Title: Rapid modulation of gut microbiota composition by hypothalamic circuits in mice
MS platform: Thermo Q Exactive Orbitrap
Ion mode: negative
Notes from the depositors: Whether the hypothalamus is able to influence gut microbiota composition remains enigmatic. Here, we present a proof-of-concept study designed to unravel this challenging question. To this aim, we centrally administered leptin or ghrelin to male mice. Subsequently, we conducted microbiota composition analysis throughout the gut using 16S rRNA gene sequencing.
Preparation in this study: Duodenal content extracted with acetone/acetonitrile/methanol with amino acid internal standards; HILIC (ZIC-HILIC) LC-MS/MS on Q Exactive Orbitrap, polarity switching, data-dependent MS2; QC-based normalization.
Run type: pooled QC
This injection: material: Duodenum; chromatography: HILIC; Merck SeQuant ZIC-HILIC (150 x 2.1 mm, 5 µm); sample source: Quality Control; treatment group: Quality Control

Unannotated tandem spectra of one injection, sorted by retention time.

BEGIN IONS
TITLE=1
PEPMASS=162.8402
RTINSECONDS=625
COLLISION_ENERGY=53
162.840 999
133.250 16
117.619 16
91.243 12
90.507 13
END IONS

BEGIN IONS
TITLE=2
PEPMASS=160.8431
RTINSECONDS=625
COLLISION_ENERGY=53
160.843 999
124.878 18
113.026 19
85.030 18
71.014 46
END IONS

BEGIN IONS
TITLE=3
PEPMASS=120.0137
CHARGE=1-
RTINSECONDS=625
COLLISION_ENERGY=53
91.992 999
86.712 504
85.040 454
70.351 512
67.650 485
62.243 527
59.125 468
53.665 419
51.850 385
END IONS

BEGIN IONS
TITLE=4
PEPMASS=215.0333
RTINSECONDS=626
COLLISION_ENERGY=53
116.513 467
107.567 502
91.993 999
91.988 793
78.167 450
51.894 369
50.846 355
50.692 401
END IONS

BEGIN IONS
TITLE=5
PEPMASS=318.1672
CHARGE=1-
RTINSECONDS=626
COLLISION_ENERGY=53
311.746 591
148.156 514
129.105 744
111.864 609
91.994 686
91.989 999
85.041 597
74.025 820
65.005 561
50.997 561
END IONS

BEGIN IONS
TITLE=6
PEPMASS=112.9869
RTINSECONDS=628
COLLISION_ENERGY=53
112.987 42
68.996 999
END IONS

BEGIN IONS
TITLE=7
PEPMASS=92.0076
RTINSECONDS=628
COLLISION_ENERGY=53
68.072 999
54.029 824
END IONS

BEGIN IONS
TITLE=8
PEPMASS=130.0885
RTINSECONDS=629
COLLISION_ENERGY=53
130.089 999
122.257 98
97.548 95
91.990 125
77.805 98
END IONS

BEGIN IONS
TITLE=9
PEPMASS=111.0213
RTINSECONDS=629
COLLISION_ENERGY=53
111.021 999
80.766 98
65.205 109
59.364 120
57.357 113
50.433 108
END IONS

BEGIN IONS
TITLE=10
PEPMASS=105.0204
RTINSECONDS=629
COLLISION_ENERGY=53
105.021 999
75.009 324
72.993 377
59.014 668
END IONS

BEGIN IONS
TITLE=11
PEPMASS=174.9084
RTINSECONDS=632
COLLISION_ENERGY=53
115.005 334
87.009 999
59.014 234
END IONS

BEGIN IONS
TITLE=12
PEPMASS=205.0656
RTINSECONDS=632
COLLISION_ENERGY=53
205.066 999
131.274 558
121.219 651
113.884 611
109.156 558
91.990 982
89.852 616
62.180 490
52.476 477
END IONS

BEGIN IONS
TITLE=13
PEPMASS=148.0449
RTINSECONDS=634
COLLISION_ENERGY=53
127.189 862
121.075 769
108.573 790
100.198 668
91.993 999
86.935 764
57.778 774
END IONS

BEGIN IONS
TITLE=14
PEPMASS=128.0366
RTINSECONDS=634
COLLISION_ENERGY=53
128.037 999
91.990 164
59.945 81
51.055 80
END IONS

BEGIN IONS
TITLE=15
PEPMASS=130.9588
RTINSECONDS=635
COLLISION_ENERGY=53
101.082 547
97.088 624
91.993 999
86.513 646
85.229 587
84.440 511
77.594 543
76.216 508
75.717 555
END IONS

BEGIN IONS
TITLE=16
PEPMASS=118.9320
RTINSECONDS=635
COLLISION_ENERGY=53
99.830 703
94.845 735
91.994 948
91.989 999
87.325 693
81.442 774
70.099 702
60.352 623
56.656 639
55.372 683
END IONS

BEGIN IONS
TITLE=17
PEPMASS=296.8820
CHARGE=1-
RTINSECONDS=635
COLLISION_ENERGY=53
139.259 615
128.961 999
100.804 635
91.989 723
90.648 623
69.682 559
61.876 564
60.809 552
END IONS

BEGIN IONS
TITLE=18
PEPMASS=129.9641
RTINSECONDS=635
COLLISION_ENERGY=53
91.989 999
88.041 719
84.902 578
END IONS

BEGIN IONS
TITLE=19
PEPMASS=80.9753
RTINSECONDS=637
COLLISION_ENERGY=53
72.564 999
53.265 854
50.020 796
END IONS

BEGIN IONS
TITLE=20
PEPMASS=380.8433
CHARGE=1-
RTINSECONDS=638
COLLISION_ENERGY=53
315.097 132
286.733 144
145.136 130
139.153 132
128.961 999
108.109 130
91.992 361
84.984 143
END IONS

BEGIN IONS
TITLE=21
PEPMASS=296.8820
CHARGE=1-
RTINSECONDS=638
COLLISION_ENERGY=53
284.992 999
196.816 937
64.945 869
53.009 765
END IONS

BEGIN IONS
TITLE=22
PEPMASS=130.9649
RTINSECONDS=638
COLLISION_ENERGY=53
97.906 237
91.990 999
82.278 212
79.454 206
73.690 185
63.350 247
60.106 240
52.921 184
END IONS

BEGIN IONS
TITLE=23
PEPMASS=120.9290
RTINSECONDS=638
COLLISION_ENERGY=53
108.267 878
106.488 882
83.157 999
82.397 848
72.332 808
59.650 637
54.065 709
END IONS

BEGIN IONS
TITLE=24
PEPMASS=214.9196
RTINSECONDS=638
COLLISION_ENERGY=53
121.209 279
97.504 279
91.990 999
91.113 295
75.270 309
54.518 259
END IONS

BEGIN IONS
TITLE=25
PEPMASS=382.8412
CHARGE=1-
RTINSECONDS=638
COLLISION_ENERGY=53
193.793 240
128.961 448
122.059 225
91.993 999
75.914 198
END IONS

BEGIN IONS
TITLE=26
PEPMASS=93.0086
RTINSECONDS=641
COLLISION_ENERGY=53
93.010 999
66.834 879
END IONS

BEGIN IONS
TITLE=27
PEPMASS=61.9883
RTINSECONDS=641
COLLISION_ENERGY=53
61.988 999
END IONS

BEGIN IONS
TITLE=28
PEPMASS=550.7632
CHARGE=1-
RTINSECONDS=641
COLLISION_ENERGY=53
454.531 537
382.842 974
361.100 532
308.210 511
296.884 569
221.127 554
218.196 468
208.193 508
128.961 999
91.989 815
END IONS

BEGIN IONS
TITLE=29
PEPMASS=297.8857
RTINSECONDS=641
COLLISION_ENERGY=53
243.880 835
217.766 874
181.993 682
91.989 999
76.925 753
67.016 625
65.080 674
END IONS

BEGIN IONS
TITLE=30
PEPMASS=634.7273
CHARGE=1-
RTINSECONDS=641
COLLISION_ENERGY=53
380.836 461
326.694 456
313.047 506
219.100 463
171.036 454
162.111 429
149.829 533
145.183 442
128.961 877
91.991 999
END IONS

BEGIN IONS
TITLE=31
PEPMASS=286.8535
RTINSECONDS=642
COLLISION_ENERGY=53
264.912 586
133.103 628
91.990 999
66.021 546
END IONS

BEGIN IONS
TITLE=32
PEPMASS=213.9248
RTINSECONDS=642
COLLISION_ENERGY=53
174.683 589
114.675 524
91.992 999
90.763 469
90.084 571
76.376 499
71.504 408
68.903 454
50.880 436
END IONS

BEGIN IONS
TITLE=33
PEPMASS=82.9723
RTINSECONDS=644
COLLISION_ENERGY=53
80.259 883
57.678 999
53.119 878
50.238 791
END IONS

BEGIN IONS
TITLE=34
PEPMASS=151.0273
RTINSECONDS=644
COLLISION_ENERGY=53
151.028 999
108.022 837
91.992 605
52.986 158
END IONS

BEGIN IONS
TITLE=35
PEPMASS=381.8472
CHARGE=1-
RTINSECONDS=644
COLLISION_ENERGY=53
277.995 345
242.245 364
220.073 298
91.995 777
91.988 999
54.010 217
END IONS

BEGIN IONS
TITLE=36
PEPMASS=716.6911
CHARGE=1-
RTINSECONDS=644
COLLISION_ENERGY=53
684.344 335
464.803 342
186.933 268
128.961 999
86.045 260
79.087 280
END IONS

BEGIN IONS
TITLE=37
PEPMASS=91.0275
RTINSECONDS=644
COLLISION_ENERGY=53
84.375 999
73.638 914
71.737 866
71.032 908
51.190 693
END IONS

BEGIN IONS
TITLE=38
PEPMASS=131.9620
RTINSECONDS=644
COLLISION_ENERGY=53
91.992 999
75.130 534
66.532 506
65.574 551
52.134 476
51.340 430
END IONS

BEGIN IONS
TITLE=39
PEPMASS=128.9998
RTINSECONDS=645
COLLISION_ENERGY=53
91.995 437
91.989 999
63.227 201
END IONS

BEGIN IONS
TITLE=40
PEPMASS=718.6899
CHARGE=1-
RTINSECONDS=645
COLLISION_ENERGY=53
711.133 836
481.378 857
404.655 806
306.680 694
146.938 737
91.993 999
91.988 677
82.065 710
81.073 833
69.938 671
END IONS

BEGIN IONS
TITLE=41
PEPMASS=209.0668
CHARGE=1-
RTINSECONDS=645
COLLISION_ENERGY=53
91.991 999
86.096 602
85.031 591
65.923 513
END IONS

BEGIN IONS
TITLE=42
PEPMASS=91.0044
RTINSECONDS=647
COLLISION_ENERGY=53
65.142 999
57.874 953
57.059 969
54.460 951
END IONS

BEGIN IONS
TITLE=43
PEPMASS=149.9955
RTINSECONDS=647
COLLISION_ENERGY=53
149.995 999
96.958 931
89.979 827
86.098 973
56.014 702
END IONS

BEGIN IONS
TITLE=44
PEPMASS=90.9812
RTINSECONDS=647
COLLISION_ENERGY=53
84.139 999
60.223 821
54.697 775
END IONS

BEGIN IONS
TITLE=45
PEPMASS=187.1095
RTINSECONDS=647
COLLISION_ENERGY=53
129.838 895
97.728 865
77.038 999
67.212 799
66.789 843
52.856 749
END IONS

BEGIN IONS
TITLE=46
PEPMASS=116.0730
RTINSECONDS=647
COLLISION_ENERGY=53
116.073 999
97.550 518
77.701 455
63.198 402
END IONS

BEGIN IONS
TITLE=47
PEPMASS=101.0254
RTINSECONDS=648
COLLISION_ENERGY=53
101.026 520
91.992 487
91.988 475
73.030 999
71.036 337
71.014 370
END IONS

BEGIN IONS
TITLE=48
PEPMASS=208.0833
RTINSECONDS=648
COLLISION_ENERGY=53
94.482 537
91.991 999
66.598 549
57.130 493
END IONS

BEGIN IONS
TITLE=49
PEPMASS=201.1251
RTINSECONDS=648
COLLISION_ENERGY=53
182.228 655
126.544 671
91.993 999
85.704 572
80.114 561
70.377 591
65.839 597
END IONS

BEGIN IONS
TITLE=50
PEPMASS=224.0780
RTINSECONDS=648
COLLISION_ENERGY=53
103.956 231
91.992 321
71.014 374
59.014 999
END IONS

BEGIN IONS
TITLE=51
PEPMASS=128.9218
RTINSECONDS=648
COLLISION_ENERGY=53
112.177 933
97.713 964
91.990 999
61.112 758
53.884 722
53.381 693
END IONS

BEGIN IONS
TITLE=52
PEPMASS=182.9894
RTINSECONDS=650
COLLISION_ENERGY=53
112.987 241
68.996 999
END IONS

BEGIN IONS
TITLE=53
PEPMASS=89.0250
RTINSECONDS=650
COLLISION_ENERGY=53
89.025 999
87.010 21
71.014 25
66.688 18
64.192 16
END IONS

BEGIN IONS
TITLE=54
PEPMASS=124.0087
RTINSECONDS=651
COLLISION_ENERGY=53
124.009 330
79.958 999
END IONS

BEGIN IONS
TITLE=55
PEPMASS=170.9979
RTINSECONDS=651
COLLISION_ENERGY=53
150.568 96
105.792 96
91.993 102
85.612 82
80.966 999
78.853 101
51.639 74
50.869 74
END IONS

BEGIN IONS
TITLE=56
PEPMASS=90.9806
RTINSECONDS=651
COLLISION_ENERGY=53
79.459 971
78.267 919
74.867 999
57.120 874
53.830 862
END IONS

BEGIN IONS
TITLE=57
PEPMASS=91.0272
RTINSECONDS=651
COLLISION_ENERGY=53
56.833 999
END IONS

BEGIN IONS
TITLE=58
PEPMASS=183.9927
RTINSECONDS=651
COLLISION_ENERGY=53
167.007 96
163.133 113
113.990 206
92.868 83
91.994 88
69.999 485
69.939 89
68.996 999
66.917 81
END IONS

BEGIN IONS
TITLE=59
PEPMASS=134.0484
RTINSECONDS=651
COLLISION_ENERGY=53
134.048 999
107.038 193
93.016 135
91.991 179
91.052 172
65.015 155
END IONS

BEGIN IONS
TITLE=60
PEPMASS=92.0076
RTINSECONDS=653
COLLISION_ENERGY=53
71.168 941
70.044 999
62.807 886
54.757 894
END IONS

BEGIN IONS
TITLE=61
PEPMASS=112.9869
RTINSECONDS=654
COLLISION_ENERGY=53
112.987 28
91.989 33
68.996 999
END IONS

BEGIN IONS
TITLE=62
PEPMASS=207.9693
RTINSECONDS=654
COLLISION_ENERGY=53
124.009 415
79.958 999
END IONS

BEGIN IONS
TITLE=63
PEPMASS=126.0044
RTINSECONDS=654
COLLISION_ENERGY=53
126.005 349
81.961 149
81.954 999
END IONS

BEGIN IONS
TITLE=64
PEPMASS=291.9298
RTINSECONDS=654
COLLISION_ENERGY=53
124.009 432
79.958 999
END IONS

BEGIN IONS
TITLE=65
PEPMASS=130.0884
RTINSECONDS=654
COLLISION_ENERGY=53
130.089 999
112.976 90
104.223 95
93.658 109
91.990 331
63.485 91
63.124 84
62.855 85
51.776 98
50.787 84
END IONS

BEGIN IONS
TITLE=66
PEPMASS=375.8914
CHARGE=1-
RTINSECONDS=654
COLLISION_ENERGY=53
207.970 29
124.009 410
79.958 999
END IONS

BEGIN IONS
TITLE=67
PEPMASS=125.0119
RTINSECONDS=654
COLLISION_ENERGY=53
125.013 277
80.957 300
79.958 999
END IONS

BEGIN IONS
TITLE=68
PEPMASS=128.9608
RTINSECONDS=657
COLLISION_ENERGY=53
110.985 529
91.991 999
84.944 672
65.050 586
END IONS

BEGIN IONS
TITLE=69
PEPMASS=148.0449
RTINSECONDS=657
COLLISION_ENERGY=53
126.037 485
107.965 453
91.995 880
91.990 999
50.917 398
END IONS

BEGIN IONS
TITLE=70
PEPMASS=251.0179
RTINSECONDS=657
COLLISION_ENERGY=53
126.013 42
126.005 285
124.009 348
81.954 853
79.958 999
END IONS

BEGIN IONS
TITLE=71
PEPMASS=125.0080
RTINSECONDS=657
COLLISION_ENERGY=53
125.012 297
80.962 46
80.957 312
79.958 999
END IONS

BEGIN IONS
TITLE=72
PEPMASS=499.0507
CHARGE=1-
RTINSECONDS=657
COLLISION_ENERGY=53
249.022 41
124.009 617
79.958 999
END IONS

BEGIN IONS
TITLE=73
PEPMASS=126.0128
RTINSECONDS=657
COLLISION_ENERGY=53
126.013 56
81.961 136
81.954 999
END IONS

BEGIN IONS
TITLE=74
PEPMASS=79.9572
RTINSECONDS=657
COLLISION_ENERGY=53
79.958 999
74.882 59
64.871 57
63.428 58
58.735 53
55.330 51
53.034 52
50.691 52
END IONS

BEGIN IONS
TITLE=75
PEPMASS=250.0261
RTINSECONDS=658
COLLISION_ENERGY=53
125.012 100
124.009 227
80.957 138
79.958 999
END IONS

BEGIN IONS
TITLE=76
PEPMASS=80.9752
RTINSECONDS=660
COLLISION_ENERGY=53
70.434 999
69.103 930
66.884 839
61.442 925
52.099 760
51.540 702
51.125 903
51.009 875
END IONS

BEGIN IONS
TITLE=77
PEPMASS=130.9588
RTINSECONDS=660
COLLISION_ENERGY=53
125.064 318
96.584 286
91.992 999
88.330 280
84.277 346
76.825 308
70.308 311
END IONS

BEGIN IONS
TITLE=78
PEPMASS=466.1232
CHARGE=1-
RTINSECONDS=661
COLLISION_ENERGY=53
124.009 296
79.958 999
END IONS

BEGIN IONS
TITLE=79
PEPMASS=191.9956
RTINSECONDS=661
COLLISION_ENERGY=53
125.927 44
124.009 397
91.994 52
91.989 85
79.958 999
END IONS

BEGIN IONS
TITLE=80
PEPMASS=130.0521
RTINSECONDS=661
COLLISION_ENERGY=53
130.052 999
128.037 335
91.991 279
END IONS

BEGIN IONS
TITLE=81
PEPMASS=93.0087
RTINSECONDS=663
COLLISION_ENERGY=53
93.010 999
77.576 370
65.015 517
57.490 352
END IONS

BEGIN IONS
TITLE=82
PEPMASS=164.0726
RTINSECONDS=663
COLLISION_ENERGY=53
164.073 999
147.047 939
100.109 302
91.990 952
72.009 477
END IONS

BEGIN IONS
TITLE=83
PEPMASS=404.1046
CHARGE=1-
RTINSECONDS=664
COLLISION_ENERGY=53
91.991 28
61.988 999
END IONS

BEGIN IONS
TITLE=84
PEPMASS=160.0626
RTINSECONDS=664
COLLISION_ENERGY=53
160.064 551
142.053 999
116.073 935
91.990 721
80.022 480
57.970 393
END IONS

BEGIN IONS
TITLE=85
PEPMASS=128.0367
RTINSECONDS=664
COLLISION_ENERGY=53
128.037 518
94.101 238
91.995 518
91.990 999
65.909 275
54.965 198
END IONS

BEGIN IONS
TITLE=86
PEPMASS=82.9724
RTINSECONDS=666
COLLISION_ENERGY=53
66.959 999
50.012 121
END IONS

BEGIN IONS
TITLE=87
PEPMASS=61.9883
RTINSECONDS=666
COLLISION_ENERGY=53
61.988 999
END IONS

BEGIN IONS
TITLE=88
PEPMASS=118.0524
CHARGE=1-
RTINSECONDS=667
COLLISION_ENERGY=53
118.052 325
74.025 999
72.009 492
END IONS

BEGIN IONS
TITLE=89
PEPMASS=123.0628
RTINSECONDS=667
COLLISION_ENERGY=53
123.063 379
94.981 26
91.994 35
91.989 32
79.958 38
77.029 999
76.971 32
75.013 521
END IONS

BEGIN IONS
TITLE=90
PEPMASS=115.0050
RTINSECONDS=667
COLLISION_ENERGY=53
91.993 469
91.988 255
71.014 999
68.996 245
END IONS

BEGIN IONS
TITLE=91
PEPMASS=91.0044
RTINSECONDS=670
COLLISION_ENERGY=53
78.575 999
50.942 894
END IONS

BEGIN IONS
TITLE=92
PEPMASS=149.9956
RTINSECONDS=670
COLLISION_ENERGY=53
149.996 999
107.495 503
84.722 408
75.680 463
71.459 442
68.132 505
63.314 441
END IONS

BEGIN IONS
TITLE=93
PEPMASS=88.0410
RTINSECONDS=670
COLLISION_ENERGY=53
88.041 999
60.743 11
END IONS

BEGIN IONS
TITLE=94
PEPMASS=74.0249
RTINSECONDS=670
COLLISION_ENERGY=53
74.025 999
END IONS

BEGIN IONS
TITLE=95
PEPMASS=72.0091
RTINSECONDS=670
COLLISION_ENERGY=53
66.856 999
END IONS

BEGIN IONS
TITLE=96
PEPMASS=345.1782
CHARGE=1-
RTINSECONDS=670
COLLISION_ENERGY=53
345.178 999
129.105 562
101.969 261
91.993 575
91.988 576
74.025 721
50.922 237
END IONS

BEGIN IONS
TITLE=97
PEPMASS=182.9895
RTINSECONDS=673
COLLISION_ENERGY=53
112.987 252
68.996 999
END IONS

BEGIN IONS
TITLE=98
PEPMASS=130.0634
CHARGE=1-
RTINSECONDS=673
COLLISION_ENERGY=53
88.041 999
END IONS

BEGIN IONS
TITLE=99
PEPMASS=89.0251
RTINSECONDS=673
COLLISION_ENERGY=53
89.025 999
81.454 14
81.023 13
71.014 21
END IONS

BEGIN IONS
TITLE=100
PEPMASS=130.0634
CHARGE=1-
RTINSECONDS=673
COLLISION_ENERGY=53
91.991 54
89.044 999
89.038 139
88.041 690
END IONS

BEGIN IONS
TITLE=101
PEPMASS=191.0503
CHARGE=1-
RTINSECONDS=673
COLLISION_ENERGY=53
113.073 734
91.994 581
91.989 999
87.926 469
END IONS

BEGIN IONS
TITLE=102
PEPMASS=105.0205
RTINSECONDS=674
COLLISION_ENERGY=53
105.020 402
75.902 103
72.993 213
59.014 999
END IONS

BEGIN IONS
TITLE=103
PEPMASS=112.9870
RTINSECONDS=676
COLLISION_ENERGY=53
112.987 32
68.996 999
END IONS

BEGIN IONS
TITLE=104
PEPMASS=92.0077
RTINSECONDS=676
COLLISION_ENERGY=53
86.230 999
80.163 896
58.503 792
56.447 701
50.661 699
END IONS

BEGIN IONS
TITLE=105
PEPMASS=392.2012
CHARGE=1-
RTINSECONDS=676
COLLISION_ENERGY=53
130.064 86
88.041 999
END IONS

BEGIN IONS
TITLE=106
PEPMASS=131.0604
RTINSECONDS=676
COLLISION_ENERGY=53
91.993 33
89.044 999
89.038 129
88.041 494
END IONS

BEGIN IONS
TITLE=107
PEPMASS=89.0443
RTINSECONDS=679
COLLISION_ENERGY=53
71.014 999
69.057 473
63.976 387
END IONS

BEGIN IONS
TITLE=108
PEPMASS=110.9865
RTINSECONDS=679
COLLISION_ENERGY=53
110.987 22
78.959 999
END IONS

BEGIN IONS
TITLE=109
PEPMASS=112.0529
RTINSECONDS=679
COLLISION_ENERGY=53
112.053 999
97.029 154
96.857 56
91.992 138
78.959 448
59.985 38
END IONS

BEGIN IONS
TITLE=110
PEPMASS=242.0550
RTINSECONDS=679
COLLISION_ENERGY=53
110.987 57
88.041 22
78.959 999
END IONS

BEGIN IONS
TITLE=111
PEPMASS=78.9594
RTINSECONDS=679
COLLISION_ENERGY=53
78.959 999
61.499 16
60.903 15
58.982 16
54.489 13
END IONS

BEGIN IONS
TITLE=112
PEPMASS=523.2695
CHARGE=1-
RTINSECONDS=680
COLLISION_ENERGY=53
312.251 96
266.859 97
130.064 138
91.993 201
91.988 177
88.041 999
82.083 95
61.983 79
60.041 85
END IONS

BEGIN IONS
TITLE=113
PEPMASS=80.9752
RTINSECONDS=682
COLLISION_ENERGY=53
76.410 999
66.582 917
64.002 938
62.964 974
58.665 887
END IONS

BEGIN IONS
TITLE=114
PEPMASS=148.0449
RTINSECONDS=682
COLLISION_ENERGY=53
91.989 904
91.115 999
65.032 889
61.001 690
50.036 618
END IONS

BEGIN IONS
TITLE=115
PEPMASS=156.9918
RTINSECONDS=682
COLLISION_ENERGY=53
110.987 104
78.959 999
END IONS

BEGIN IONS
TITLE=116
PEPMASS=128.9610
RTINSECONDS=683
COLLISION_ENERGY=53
91.992 273
91.002 228
84.944 999
80.952 259
END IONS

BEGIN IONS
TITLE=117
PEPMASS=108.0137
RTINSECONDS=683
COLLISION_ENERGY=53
108.014 42
64.970 66
63.962 999
END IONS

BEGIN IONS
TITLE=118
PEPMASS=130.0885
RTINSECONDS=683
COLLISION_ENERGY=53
88.041 999
END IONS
